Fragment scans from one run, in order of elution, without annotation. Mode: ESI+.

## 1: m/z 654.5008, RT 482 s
103.078 (99), 109.103 (99), 200.122 (148), 258.962 (82), 270.261 (69), 303.233 (89), 305.157 (103), 309.282 (146), 311.295 (999), 312.294 (454), 323.261 (72), 325.308 (65), 352.255 (80), 402.279 (115), 404.492 (94), 421.231 (72), 428.232 (89), 503.683 (69), 518.703 (119), 580.788 (64), 637.488 (87), 654.507 (638)

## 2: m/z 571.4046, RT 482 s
95.079 (416), 177.110 (432), 249.254 (529), 269.263 (351), 271.143 (518), 300.813 (702), 311.299 (173), 313.293 (167), 335.222 (281), 368.966 (210), 399.234 (318), 431.942 (480), 434.321 (335), 438.840 (297), 442.767 (297), 494.313 (567), 560.362 (210), 565.318 (362), 569.320 (491), 569.396 (999)

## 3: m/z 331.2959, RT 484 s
79.021 (414), 91.051 (477), 99.064 (726), 113.026 (611), 117.074 (611), 125.027 (496), 131.086 (465), 239.232 (331), 257.252 (503), 258.250 (719), 259.265 (433), 273.182 (535), 275.259 (439), 279.693 (146), 280.833 (242), 284.815 (223), 313.293 (999), 313.914 (242), 329.154 (325), 329.190 (312)

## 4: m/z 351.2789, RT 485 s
121.075 (57), 207.046 (206), 234.936 (57), 268.955 (330), 275.249 (219), 329.167 (228), 331.300 (219), 331.870 (117), 331.933 (162), 332.299 (225), 334.783 (184), 349.192 (999)

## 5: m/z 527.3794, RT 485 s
115.034 (413), 170.030 (317), 184.902 (580), 199.026 (275), 243.115 (263), 271.155 (461), 305.150 (491), 317.273 (508), 346.770 (347), 464.294 (389), 480.857 (245), 503.988 (156), 510.443 (323), 524.408 (425), 524.707 (150), 524.745 (114), 524.839 (999), 524.874 (610), 525.300 (413), 525.330 (347), 525.411 (401)

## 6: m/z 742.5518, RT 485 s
109.091 (123), 117.089 (115), 150.063 (105), 166.089 (129), 197.080 (106), 269.243 (99), 279.225 (112), 283.262 (119), 309.272 (108), 311.291 (999), 312.298 (225), 342.238 (118), 371.206 (102), 405.281 (134), 444.727 (98), 562.865 (152), 599.484 (119), 610.686 (102), 614.353 (128), 621.412 (134), 698.370 (105), 725.526 (102)

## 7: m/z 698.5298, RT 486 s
133.083 (31), 255.234 (41), 281.238 (38), 307.221 (44), 311.292 (999), 312.296 (213), 313.304 (43), 355.926 (33), 639.367 (31), 655.671 (34), 681.513 (141), 682.503 (47), 696.416 (31), 698.537 (513)

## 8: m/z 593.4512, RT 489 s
133.083 (64), 139.110 (79), 255.090 (86), 260.076 (102), 262.167 (121), 293.096 (82), 311.253 (93), 311.293 (999), 312.302 (172), 329.253 (72), 399.339 (76), 416.352 (70), 457.172 (78), 488.472 (95), 494.266 (73), 515.407 (87), 518.202 (64), 535.266 (90), 573.168 (67), 575.475 (94), 579.172 (77), 591.516 (62)

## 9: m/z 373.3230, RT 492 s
117.089 (325), 158.967 (171), 205.101 (144), 237.216 (105), 297.276 (999), 298.283 (165), 302.796 (171), 373.326 (69)

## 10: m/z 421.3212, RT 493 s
182.061 (458), 204.846 (284), 218.943 (999), 242.869 (706), 307.799 (587), 325.816 (284), 337.104 (458), 381.131 (614), 393.789 (486), 395.219 (779), 402.810 (587), 405.345 (541), 419.311 (568)

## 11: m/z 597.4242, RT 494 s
165.092 (24), 177.115 (18), 237.220 (16), 251.054 (16), 269.242 (18), 280.267 (19), 281.248 (18), 287.148 (22), 351.109 (17), 358.280 (17), 407.397 (18), 455.171 (19), 480.327 (22), 507.419 (20), 511.303 (20), 515.308 (24), 537.367 (31), 570.312 (18), 587.900 (28), 594.919 (22), 595.335 (26), 597.432 (999)

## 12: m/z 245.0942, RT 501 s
124.083 (999), 163.058 (801), 204.109 (282), 204.929 (493), 210.848 (429)

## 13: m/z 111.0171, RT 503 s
84.992 (999), 109.022 (603)

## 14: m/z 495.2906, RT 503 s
157.094 (209), 232.764 (74), 299.122 (262), 419.258 (319), 421.239 (188), 428.713 (98), 439.307 (242), 480.353 (250), 481.257 (188), 492.363 (225), 493.373 (999)

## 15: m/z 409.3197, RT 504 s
253.985 (438), 349.677 (999), 407.234 (265)

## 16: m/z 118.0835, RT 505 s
87.274 (46), 99.509 (170), 118.086 (999)

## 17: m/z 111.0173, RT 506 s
88.008 (490), 97.009 (999), 97.955 (408), 100.134 (134)

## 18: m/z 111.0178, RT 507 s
97.007 (890), 100.015 (678), 100.958 (511), 102.932 (190), 107.016 (999)

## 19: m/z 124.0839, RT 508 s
83.061 (19), 107.061 (16), 124.085 (999)

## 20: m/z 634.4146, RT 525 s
133.089 (189), 176.103 (199), 177.114 (187), 223.048 (187), 266.999 (195), 281.249 (286), 309.287 (158), 320.955 (187), 439.242 (187), 468.785 (160), 484.274 (152), 493.348 (218), 535.305 (259), 548.378 (175), 555.700 (189), 568.388 (421), 568.882 (473), 631.396 (222), 631.442 (173), 631.891 (148), 632.470 (259), 634.421 (999)

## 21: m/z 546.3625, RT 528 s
85.109 (63), 118.086 (75), 133.085 (65), 239.145 (60), 263.189 (99), 270.143 (74), 333.182 (70), 347.170 (48), 373.713 (51), 379.185 (58), 395.718 (86), 435.234 (50), 454.826 (65), 462.383 (55), 498.738 (76), 512.337 (69), 525.285 (78), 535.889 (84), 543.396 (175), 544.384 (44), 544.471 (45), 546.370 (999)

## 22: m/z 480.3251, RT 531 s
99.118 (735), 133.086 (978), 191.897 (443), 213.189 (414), 219.864 (421), 242.851 (550), 269.242 (400), 282.295 (735), 300.818 (600), 302.928 (400), 310.107 (999), 325.108 (600), 329.180 (792), 334.199 (542), 354.090 (321), 389.786 (436), 421.229 (507), 434.942 (471), 437.228 (550), 452.760 (550), 463.411 (357), 465.364 (371)

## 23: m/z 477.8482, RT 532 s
133.085 (999), 133.156 (100), 223.170 (536), 235.050 (844), 256.912 (445), 258.054 (164), 306.890 (309), 310.096 (590), 325.112 (608), 335.154 (545), 365.162 (699), 437.239 (536), 475.126 (409), 475.375 (618), 475.403 (418), 476.295 (100)

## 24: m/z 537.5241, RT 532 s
281.292 (305), 282.277 (999), 283.279 (178), 284.286 (44), 299.304 (137)

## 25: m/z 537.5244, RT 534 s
281.294 (250), 282.277 (999), 283.281 (134), 299.303 (164), 300.308 (53)

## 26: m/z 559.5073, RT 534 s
133.081 (752), 244.887 (526), 284.814 (655), 286.904 (591), 337.099 (569), 342.775 (709), 345.318 (591), 367.821 (440), 376.365 (494), 394.208 (526), 488.339 (999), 497.440 (709), 516.467 (645), 541.490 (623), 556.386 (730), 557.156 (623), 557.415 (698)

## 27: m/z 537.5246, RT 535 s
281.293 (218), 282.277 (999), 283.281 (204), 284.284 (38), 299.304 (268), 300.303 (52)

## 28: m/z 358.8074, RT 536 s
190.902 (999), 254.201 (271), 297.253 (261), 313.194 (162), 337.826 (403), 357.185 (369), 357.267 (335)

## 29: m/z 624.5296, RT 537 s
90.061 (144), 101.092 (166), 133.085 (837), 177.106 (324), 255.227 (184), 281.247 (142), 283.181 (171), 284.180 (177), 289.932 (149), 291.009 (171), 327.200 (999), 328.201 (206), 343.260 (149), 419.223 (155), 448.298 (206), 497.799 (151), 574.362 (146), 607.512 (660), 608.524 (227), 611.357 (171), 622.026 (315), 623.015 (181)

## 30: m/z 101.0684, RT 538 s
101.071 (999)

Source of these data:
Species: Homo sapiens
Acquired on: maXis
Preparation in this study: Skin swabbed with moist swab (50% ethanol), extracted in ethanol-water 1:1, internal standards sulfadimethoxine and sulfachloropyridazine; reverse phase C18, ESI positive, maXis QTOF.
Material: facial skin swab
Method: C18 reverse phase, ESI positive, maXis
Extract: ethanol-water 1:1
Clinical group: healthy
Title: Shiseido skin samples
Accession: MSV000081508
